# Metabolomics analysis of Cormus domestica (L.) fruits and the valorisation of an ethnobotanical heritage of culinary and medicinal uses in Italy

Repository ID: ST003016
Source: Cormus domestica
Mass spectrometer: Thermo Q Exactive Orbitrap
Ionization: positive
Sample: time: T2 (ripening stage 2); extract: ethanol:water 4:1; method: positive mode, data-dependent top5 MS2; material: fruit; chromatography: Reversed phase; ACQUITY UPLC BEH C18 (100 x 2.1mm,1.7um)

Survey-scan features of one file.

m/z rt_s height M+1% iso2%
227.1251 221 2.0e6 - -
287.0549 221 1.6e6 - -
107.0491 221 9.3e5 - -
437.1420 221 8.9e5 - -
489.1003 222 2.6e6 24 -
309.0945 222 2.4e6 - -
121.0283 222 6.6e5 - -
274.1648 222 6.5e5 - -
365.0842 222 3.6e6 16 -
167.0676 222 3.3e6 - -
353.0843 222 2.4e6 - -
251.0889 222 1.6e6 - -
241.1044 222 6.8e5 - -
243.1703 223 5.5e6 13 -
265.1522 223 3.5e6 11 -
281.1472 223 1.8e6 - -
259.1652 223 1.8e6 - -
229.1408 223 1.7e6 - -
171.0652 223 1.6e6 - -
239.0888 223 1.3e6 - -
297.1785 224 3.9e6 12 -
365.1206 224 1.8e6 - -
283.1628 224 1.2e6 - -
347.1311 224 9.4e5 - -
379.0999 224 7.1e5 - -
193.0471 224 7.0e5 - -
323.0737 225 1.1e6 - -
163.0753 225 1.0e6 - -
465.1941 225 9.0e5 - -
259.1152 226 6.1e6 10 -
294.1789 226 4.6e6 12 -
272.1968 226 2.9e6 - -
254.1597 226 1.3e6 - -
233.0783 226 8.8e5 - -
529.1529 226 6.9e5 - -
317.2547 226 6.6e5 - -
524.1974 226 6.5e5 - -
256.1542 226 6.4e5 - -
353.1206 226 2.4e6 - -
123.0439 226 1.2e6 - -
135.0439 226 9.7e5 - -
348.1653 226 9.0e5 - -
375.0686 226 8.1e5 - -
371.0976 226 7.2e5 - -
343.1022 226 7.1e5 - -
331.1726 226 6.3e5 - -
303.1415 227 5.5e6 10 -
181.0495 227 3.8e6 - -
387.1624 227 2.5e6 18 -
309.1309 227 1.0e6 - -
206.1538 227 7.9e5 - -
431.1887 227 7.5e5 - -
83.0854 228 4.6e6 - -
141.0885 229 4.9e6 - -
183.0653 229 2.4e6 - -
101.0960 229 1.2e6 - -
197.1145 229 9.9e5 - -
313.1621 230 3.3e6 18 -
443.1522 230 1.8e6 20 -
435.1835 230 1.8e6 - -
346.1493 230 1.3e6 - -
367.0791 230 1.1e6 - -
238.0709 230 1.1e6 - -
311.1465 230 1.1e6 - -
413.0752 230 9.2e5 - -
463.1573 230 7.9e5 - -
308.1580 230 7.8e5 - -
329.1227 230 6.4e5 - -
173.0287 230 4.4e6 - -
134.9963 230 4.1e6 - -
225.0730 230 2.1e6 - -
217.0970 230 1.9e6 - -
269.1358 230 1.3e6 - -
531.1684 230 1.2e6 - -
248.1492 230 9.1e5 - -
361.1467 230 8.6e5 - -
198.1096 230 7.8e5 - -
199.0573 230 6.5e5 - -
287.1465 230 6.0e5 - -
273.1307 230 6.0e5 - -
195.0626 231 1.8e6 - -
317.1356 231 1.7e6 - -
155.0702 231 1.6e6 - -
229.1408 231 1.6e6 - -
173.0810 231 1.4e6 - -
291.0474 231 1.0e6 - -
156.0807 231 9.5e5 - -
269.0994 231 8.4e5 - -
153.0544 231 7.2e5 - -
220.1542 232 7.0e6 10 -
157.0859 232 4.5e6 - -
115.0389 232 3.6e6 - -
115.0753 232 3.3e6 - -
469.1315 232 2.5e6 - -
271.1151 232 1.8e6 - -
97.0647 232 1.4e6 - -
571.1633 232 1.3e6 - -
213.0522 232 1.2e6 - -
305.0654 232 9.5e5 - -
362.1444 233 5.1e6 19 -
391.0998 233 4.6e6 18 -
209.1535 233 1.9e6 - -
359.1675 233 1.8e6 - -
373.1831 233 1.3e6 - -
153.1273 233 9.7e5 - -
413.1416 233 9.6e5 - -
123.0439 233 9.0e5 - -
369.1176 234 7.0e6 19 -
211.0938 234 6.4e6 9 -
281.1359 234 2.9e6 13 -
185.1175 234 1.6e6 - -
206.1386 234 1.4e6 - -
168.0655 234 1.2e6 - -
203.1276 234 1.2e6 - -
149.0232 234 1.1e6 - -
234.1699 234 9.7e5 - -
189.1120 234 8.4e5 - -
225.1095 234 5.2e6 10 -
235.0939 234 4.9e6 - -
250.1801 234 4.7e6 15 -
258.1700 234 3.8e6 - -
213.1121 234 3.4e6 - -
315.1414 234 6.2e5 - -
323.1100 235 2.2e6 - -
257.0993 235 1.7e6 - -
265.1045 235 1.6e6 - -
167.1065 235 1.6e6 - -
299.1465 235 1.3e6 - -
207.0625 235 9.1e5 - -
263.1488 235 7.8e5 - -
209.1144 235 7.7e5 - -
227.1277 236 4.3e6 11 -
290.1962 236 3.4e6 - -
301.1258 236 9.1e5 - -
283.0942 236 8.2e5 - -
146.1538 236 6.5e5 - -
295.1152 237 1.7e6 - -
253.1045 237 1.5e6 - -
285.1308 237 1.1e6 - -
288.1805 237 1.1e6 - -
304.2118 237 1.0e6 - -
260.1492 237 8.6e5 - -
160.0732 237 8.3e5 - -
135.0439 238 2.6e6 - -
181.0494 238 2.3e6 - -
281.1473 238 2.0e6 - -
125.0596 238 1.9e6 - -
439.0546 238 1.4e6 - -
290.1598 238 1.1e6 - -
318.1911 238 1.0e6 - -
393.0581 238 1.0e6 - -
333.1155 238 8.8e5 - -
455.0267 238 8.4e5 - -
239.1250 238 8.4e5 - -
370.1127 238 8.2e5 - -
201.1596 238 8.1e5 - -
454.0188 238 7.5e5 - -
259.1652 238 7.3e5 - -
463.0211 238 6.9e5 - -
196.0943 239 3.9e6 - -
387.1623 239 3.9e6 17 -
353.0866 239 3.7e6 18 -
362.1807 239 3.4e6 - -
375.0685 239 2.2e6 - -
357.1518 239 1.3e6 - -
156.1018 239 1.1e6 - -
174.1123 239 1.0e6 - -
165.0909 239 1.0e6 - -
365.0840 239 9.4e5 - -
241.1043 239 7.6e5 - -
371.0977 239 7.3e5 - -
267.0839 239 6.3e5 - -
239.0888 239 2.6e6 - -
365.0634 239 1.2e6 - -
305.1571 240 7.2e6 - -
369.1155 240 4.0e6 - -
165.0546 240 3.8e6 - -
147.0439 240 3.5e6 - -
347.1336 240 3.4e6 - -
300.2017 240 2.9e6 - -
323.1101 240 2.6e6 - -
179.0702 240 2.3e6 - -
283.1751 240 2.0e6 - -
319.1363 240 1.9e6 - -
314.1808 240 7.5e5 - -
289.0707 240 7.4e5 - -
551.2307 240 7.4e5 - -
153.0545 240 6.6e5 - -
281.0995 241 2.1e6 - -
248.5599 241 2.0e6 - -
124.0756 241 1.9e6 - -
496.1215 241 1.9e6 - -
328.2329 241 1.3e6 - -
433.1680 241 8.3e5 - -
290.1962 242 4.5e6 15 -
262.1648 242 2.2e6 - -
245.1382 242 2.0e6 - -
325.1129 242 6.1e5 - -
365.1206 243 4.4e6 17 -
214.0858 243 4.1e6 19 -
